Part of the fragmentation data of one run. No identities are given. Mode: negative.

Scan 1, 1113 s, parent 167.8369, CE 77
167.8371	112
132.8680	999
112.3588	47
89.0100	47
62.3113	54

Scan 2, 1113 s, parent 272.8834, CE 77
272.8846	119
236.8619	82
116.9287	999
99.9257	317

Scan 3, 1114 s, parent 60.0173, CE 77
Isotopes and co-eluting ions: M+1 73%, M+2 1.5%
60.0173	999
59.9855	15

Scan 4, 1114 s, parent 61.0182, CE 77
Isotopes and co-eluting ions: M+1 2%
61.0181	999
60.9930	8

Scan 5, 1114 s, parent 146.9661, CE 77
101.2991	33
93.1798	30
78.7653	29
72.4170	31
66.8934	33
61.9885	999
41.1554	33

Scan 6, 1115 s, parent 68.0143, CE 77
68.0144	999
50.0037	563

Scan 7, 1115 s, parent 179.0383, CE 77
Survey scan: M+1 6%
104.1377	962
72.2813	940
59.8136	975
54.0956	953
45.0282	999
43.1994	944

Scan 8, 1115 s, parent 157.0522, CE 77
157.0521	419
130.0412	541
81.1156	187
65.0148	215
59.0140	999

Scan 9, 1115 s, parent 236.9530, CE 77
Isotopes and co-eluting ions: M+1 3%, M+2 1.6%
162.9178	30
155.8489	26
116.9287	999
100.9337	63
99.9261	347
76.9702	34

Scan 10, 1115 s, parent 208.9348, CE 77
199.2184	999
139.8302	948
50.9699	954

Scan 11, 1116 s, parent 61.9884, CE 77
61.9885	999
45.9935	69

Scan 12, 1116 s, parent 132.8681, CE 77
132.8682	999
115.0036	74
106.0415	58
65.0148	62
49.9087	40

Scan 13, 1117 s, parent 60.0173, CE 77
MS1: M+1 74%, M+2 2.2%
60.0173	999
59.9854	10

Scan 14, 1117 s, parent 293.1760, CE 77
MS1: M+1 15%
274.8822	40
236.1057	548
221.1549	999
220.1469	517
218.0960	32
192.1163	93
176.8181	27
96.9605	70
71.0140	40

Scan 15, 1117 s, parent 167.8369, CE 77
167.8369	106
132.8681	999
74.7186	40
57.5963	37

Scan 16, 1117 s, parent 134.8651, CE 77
134.8658	999
99.9257	255
81.5536	52
78.7147	43
78.1881	57
58.3004	50

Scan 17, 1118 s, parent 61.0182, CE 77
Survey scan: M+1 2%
61.0182	999
60.9935	10

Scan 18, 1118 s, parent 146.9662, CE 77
111.2240	33
77.2475	38
70.9681	36
61.9885	999
47.9611	34
45.8758	35

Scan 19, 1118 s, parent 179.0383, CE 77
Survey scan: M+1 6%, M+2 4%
108.4465	823
76.9705	999
53.9473	763
47.2033	752
44.5273	889
42.2376	764

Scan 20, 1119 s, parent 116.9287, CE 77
116.9288	999
107.8893	10
99.9260	311
83.9251	10

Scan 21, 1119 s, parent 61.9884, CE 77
61.9885	999
45.9935	80

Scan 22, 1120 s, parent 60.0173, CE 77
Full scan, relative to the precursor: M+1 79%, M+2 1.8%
60.0173	999
59.9855	17

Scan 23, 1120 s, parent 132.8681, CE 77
132.8682	999
115.0045	58
71.0141	42
65.0146	97

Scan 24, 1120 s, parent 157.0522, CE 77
157.0524	190
117.6739	159
107.2771	143
68.8613	145
59.0140	999
52.7912	162
44.5957	164

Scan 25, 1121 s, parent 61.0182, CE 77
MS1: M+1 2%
61.0182	999
60.9933	10

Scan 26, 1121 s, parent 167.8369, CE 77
167.8377	90
132.8681	999
79.1525	52
69.2095	44
63.3291	40
51.1985	45
43.3090	44
42.9623	43
42.3340	36

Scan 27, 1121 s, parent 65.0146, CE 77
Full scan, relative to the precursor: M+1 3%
65.0146	999
43.4892	11

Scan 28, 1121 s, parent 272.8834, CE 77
272.8838	86
254.8726	52
188.2287	45
116.9287	999
99.9260	344
54.0706	49
53.9644	38

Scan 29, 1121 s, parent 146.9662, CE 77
104.9725	32
71.0069	29
61.9885	999
45.9935	50

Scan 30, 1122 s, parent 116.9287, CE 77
116.9287	999
99.9260	323
60.9552	8

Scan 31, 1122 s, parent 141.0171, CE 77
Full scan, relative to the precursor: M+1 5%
113.0709	24
98.9940	22
69.5964	23
63.6713	22
59.0139	999
41.8958	22

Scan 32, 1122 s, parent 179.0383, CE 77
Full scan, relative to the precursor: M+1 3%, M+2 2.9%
103.1230	978
102.2030	999
77.7117	827
65.9946	822
65.2802	753
64.3149	812
44.5382	787
41.9078	834

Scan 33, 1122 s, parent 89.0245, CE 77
89.0247	999
43.0191	522

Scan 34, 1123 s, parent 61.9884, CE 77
61.9885	999
45.9935	78

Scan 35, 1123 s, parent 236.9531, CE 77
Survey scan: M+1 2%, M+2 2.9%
202.2217	26
181.8240	28
116.9287	999
99.9259	304
60.9437	26

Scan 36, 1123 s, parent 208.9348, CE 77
175.4503	999
132.3085	904
93.6634	903

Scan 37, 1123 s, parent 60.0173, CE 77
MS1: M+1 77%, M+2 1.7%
60.0173	999
59.9855	16

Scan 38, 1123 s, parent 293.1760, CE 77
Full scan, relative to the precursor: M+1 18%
293.1801	45
274.8821	33
236.1059	596
221.1549	999
220.1473	481
218.0969	34
192.1173	39
71.0141	63

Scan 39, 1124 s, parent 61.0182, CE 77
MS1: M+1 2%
61.0182	999
60.9932	12

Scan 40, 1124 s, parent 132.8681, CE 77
132.8681	999
115.0039	48
106.0412	75
65.0148	121

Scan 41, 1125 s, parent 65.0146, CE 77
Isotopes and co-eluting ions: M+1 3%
65.0146	999
64.0068	49

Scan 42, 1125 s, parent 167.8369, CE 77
167.8371	82
132.8681	999
116.7248	49
111.3281	48
59.2233	46
55.3531	56
48.4716	50
44.1253	44

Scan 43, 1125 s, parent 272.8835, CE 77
272.8845	102
177.0038	89
116.9288	999
99.9259	256

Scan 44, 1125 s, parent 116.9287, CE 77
116.9288	999
99.9259	362
90.0099	31
77.8778	12

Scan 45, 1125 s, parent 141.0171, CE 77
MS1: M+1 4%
113.0712	22
67.9014	24
59.0140	999

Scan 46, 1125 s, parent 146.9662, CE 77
113.0107	28
94.8901	35
61.9885	999
42.7876	33
42.1415	32

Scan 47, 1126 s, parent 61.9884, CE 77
61.9885	999
45.9935	87

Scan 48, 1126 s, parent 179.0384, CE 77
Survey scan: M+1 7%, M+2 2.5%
150.7242	862
130.1162	978
112.4602	999
111.3002	855
110.8897	943
109.1760	828
100.1115	918
93.3032	921
91.7921	861
50.7686	908

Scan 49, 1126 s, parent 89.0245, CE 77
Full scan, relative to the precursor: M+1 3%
89.0245	999
52.4373	209
50.5146	216
49.4673	201

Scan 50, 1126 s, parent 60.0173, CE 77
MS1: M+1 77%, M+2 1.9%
60.0173	999
59.9854	19
59.0139	5

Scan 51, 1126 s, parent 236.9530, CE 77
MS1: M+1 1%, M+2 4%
177.9040	41
162.9166	63
116.9287	999
100.9336	66
99.9258	350

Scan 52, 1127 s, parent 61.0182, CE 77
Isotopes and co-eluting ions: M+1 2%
61.0182	999
60.9933	9

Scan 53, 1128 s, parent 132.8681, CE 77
132.8681	999
128.9119	36
115.0042	54
106.0412	39
93.9706	36
65.0148	126

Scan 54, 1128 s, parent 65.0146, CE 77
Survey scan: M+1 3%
65.0146	999
64.0068	33

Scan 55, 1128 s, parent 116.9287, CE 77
116.9288	999
99.9260	343
64.2535	11

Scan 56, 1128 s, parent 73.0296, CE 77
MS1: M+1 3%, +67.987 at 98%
73.0296	999

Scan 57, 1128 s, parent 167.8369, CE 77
167.8371	109
132.8682	999
119.9040	43
95.2426	44
82.7406	38
69.2019	41
62.5118	37
58.5195	41
46.2898	46
46.2870	38

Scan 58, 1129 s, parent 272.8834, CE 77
254.8717	100
140.8988	81
116.9287	999
99.9262	263

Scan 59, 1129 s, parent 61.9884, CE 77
61.9885	999
45.9935	82

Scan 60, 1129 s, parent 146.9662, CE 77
91.9712	40
65.0152	36
61.9885	999
60.9833	34
45.9937	71
40.9671	30

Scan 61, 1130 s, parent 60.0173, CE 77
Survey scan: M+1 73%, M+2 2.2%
60.0173	999
59.9855	15

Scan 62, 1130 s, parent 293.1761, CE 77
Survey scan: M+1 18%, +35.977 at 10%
293.1790	30
274.8823	32
236.1057	537
221.1551	999
220.1742	31
220.1470	538
218.0958	24
192.1163	83
96.9607	45
71.0140	50

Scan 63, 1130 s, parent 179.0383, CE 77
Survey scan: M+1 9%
133.8226	768
127.7302	758
95.1207	734
92.7626	740
84.5513	975
59.3602	999
52.5450	734
48.4687	823
47.7072	907

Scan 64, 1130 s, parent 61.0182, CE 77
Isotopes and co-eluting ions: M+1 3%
61.0182	999
60.9933	13

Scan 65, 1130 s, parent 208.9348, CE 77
168.3785	999
86.8819	939
58.2609	972

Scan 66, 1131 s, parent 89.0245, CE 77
89.0246	999
73.8517	182
69.5629	185
43.0191	399

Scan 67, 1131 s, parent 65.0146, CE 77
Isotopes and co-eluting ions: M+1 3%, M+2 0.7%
65.0146	999
64.0069	35

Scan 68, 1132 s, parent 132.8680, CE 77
132.8680	999
115.0041	61
95.1009	46
85.9342	42
65.0147	68
50.9685	47
41.0146	84

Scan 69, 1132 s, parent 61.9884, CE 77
61.9884	999
45.9935	75

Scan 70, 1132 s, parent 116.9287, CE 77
116.9287	999
99.9259	344
73.0293	11
49.0486	10

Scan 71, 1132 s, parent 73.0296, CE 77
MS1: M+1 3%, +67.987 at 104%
73.0296	999
57.6673	34

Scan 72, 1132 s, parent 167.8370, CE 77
167.8371	90
137.9687	53
132.8680	999
83.8282	49
64.7739	51
41.7129	52

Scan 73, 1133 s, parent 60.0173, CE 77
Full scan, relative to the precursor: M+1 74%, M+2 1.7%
60.0173	999
59.9854	19

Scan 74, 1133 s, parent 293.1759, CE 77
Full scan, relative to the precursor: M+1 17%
293.1796	57
236.1054	619
221.1824	51
221.1548	999
220.1469	441
192.1163	66
111.8755	23
96.9600	23
79.9576	22
71.0139	47

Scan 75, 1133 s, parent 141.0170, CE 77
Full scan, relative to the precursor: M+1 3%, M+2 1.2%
113.0713	31
70.9041	21
59.0139	999
46.0422	21

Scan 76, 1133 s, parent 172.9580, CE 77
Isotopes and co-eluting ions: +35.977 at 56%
172.9594	56
154.9476	999
136.9379	44
76.9703	241
51.9823	41

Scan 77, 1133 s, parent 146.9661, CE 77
107.8284	32
106.1764	36
94.2833	34
61.9885	999
60.7506	35
53.8295	33
52.1953	33
51.7153	37

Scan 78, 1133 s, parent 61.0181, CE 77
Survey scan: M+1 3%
61.0182	999
60.9932	15

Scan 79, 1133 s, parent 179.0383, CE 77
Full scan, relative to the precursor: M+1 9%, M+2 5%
126.6854	866
79.9463	865
74.6054	894
69.7973	918
68.3634	936
55.0153	953
48.9987	933
47.4534	873
42.7748	999
40.7287	957

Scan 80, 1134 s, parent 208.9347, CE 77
150.3782	996
92.7361	999

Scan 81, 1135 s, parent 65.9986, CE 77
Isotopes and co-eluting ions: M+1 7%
65.9988	999
59.5967	75
58.6483	72
50.6529	70
42.4258	78

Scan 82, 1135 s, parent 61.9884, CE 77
61.9885	999
45.9935	69

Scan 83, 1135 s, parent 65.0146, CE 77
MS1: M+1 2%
65.0146	999
64.0068	22

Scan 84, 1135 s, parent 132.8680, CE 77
132.8682	999
106.0413	127
92.0256	46
91.0304	61
65.0147	172

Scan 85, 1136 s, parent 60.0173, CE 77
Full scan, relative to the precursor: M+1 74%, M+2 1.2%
60.0173	999
59.9855	14

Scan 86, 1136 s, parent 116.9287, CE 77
116.9288	999
114.1349	11
99.9259	392
90.0098	15

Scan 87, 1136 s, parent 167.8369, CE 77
167.8369	93
132.8682	999
110.3364	41
64.0161	40
40.2085	53

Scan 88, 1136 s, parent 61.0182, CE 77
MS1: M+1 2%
61.0182	999
60.9932	12

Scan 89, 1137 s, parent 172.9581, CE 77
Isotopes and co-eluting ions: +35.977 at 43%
154.9477	999
146.8216	36
76.9701	280
48.0782	36

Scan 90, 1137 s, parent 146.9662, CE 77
69.6521	35
61.9885	999
41.0144	54

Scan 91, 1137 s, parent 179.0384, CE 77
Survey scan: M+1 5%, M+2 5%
145.9924	988
141.0557	966
138.8663	999

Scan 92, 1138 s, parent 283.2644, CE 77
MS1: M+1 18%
283.2644	999
166.3153	80

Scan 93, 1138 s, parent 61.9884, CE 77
61.9885	999
45.9935	59

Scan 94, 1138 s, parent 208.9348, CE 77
118.6235	999
65.3446	932

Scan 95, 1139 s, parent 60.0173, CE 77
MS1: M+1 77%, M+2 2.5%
60.0173	999
59.9855	12
59.0140	5

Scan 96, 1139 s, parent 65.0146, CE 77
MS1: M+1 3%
65.0146	999
64.0068	17

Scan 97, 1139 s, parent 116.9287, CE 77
116.9288	999
99.9260	328
90.0096	21
45.0168	11

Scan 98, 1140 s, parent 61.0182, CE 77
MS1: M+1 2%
61.0182	999
60.9932	15

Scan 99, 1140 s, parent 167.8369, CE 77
167.8375	96
132.8681	999
66.9571	54
59.9761	48

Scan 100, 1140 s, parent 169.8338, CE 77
169.8346	159
134.8657	999
132.8679	319
56.0187	61

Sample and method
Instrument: Thermo Orbitrap Exploris 240
Preparation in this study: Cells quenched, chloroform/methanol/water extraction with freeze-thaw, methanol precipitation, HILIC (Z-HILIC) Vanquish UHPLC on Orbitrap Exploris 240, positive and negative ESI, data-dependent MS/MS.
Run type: pooled QC
This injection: material: Bacterial cells
Dataset: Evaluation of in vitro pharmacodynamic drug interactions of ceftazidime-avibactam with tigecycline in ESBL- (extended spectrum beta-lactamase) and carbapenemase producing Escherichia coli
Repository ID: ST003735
